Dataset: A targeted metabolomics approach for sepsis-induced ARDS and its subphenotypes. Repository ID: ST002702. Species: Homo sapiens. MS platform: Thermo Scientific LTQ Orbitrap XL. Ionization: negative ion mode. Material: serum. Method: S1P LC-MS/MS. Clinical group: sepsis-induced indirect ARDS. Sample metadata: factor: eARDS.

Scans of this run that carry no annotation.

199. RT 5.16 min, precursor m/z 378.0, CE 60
strong (>30%): 77.2 77.2 93.4 93.4 105.0 105.7 115.3 115.3 115.3 145.9 145.9 172.9 175.0 301.3 375.2 378.2
medium (5-30%): 79.0 93.4 101.4 105.7 146.0 373.6

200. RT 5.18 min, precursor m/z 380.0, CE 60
strong (>30%): 175.0 311.2
medium (5-30%): 77.2 77.2 79.0 93.4 93.4 105.7 115.3 115.3 115.3 146.0 312.2 373.6 378.2
weak (<5%): 77.2 93.4 101.4 105.7 145.9 146.0 190.6

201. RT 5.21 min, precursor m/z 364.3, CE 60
strong (>30%): 159.0 277.3 279.3 323.3 364.2 364.3
medium (5-30%): 79.0 92.9 93.4 101.4 105.7 115.3 115.3 121.1 146.0 297.2 307.1 318.3 320.3 321.2 349.2

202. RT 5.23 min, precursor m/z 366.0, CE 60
strong (>30%): 307.1 349.2
medium (5-30%): 79.0 92.9 103.0 279.3 297.2 308.1 323.3 364.2 364.3 366.2
weak (<5%): 115.3 146.0 350.2 350.2

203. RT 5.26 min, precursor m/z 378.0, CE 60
strong (>30%): 105.7 115.3 146.0 375.2 378.2
medium (5-30%): 66.0 77.2 79.0 93.4 100.0 101.4 108.0 115.3 115.4 145.9 373.7 376.2

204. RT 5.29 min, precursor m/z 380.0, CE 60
strong (>30%): 175.0 311.2
medium (5-30%): 66.0 77.2 77.2 77.2 93.4 93.4 100.0 101.4 105.7 105.7 115.3 115.3 115.3 115.3 115.3 146.0 146.0 373.7 377.3 378.2

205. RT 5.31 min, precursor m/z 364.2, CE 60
strong (>30%): 79.0 159.0 277.3 279.3 297.2 307.1 364.2 364.3
medium (5-30%): 77.2 92.9 93.4 93.4 105.7 115.3 115.3 115.3 146.0 263.1 318.3 323.3 327.3 349.2

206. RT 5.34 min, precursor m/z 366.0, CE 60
strong (>30%): 307.1 349.2
medium (5-30%): 79.0 92.9 103.0 115.3 297.2 308.1 308.1 350.2 364.2 364.3 366.2
weak (<5%): 77.2 93.4 97.0 105.7 146.0 279.3

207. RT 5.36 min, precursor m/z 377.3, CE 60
strong (>30%): 77.2 93.4 105.7 115.3 146.0 375.2 377.3
medium (5-30%): 66.0 101.4 373.7

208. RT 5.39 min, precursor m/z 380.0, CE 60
strong (>30%): 175.0 311.2
medium (5-30%): 77.2 93.4 100.0 105.7 115.3 115.3 146.0 146.0 304.3 312.2 335.3 348.3 377.3 378.2 378.3
weak (<5%): 96.9 147.0

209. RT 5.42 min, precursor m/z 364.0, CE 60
strong (>30%): 307.1 349.2 364.2
medium (5-30%): 77.2 77.2 79.0 92.9 93.4 93.4 101.4 103.0 105.7 115.3 115.3 146.0 146.0 159.0 277.3 279.3 297.2 318.3 364.3

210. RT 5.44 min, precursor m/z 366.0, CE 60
strong (>30%): 307.1 349.2
medium (5-30%): 79.0 92.9 103.0 297.2 308.1 308.1 350.2 364.2 366.2
weak (<5%): 77.2 97.0 105.7 115.3 146.0 363.3 364.3
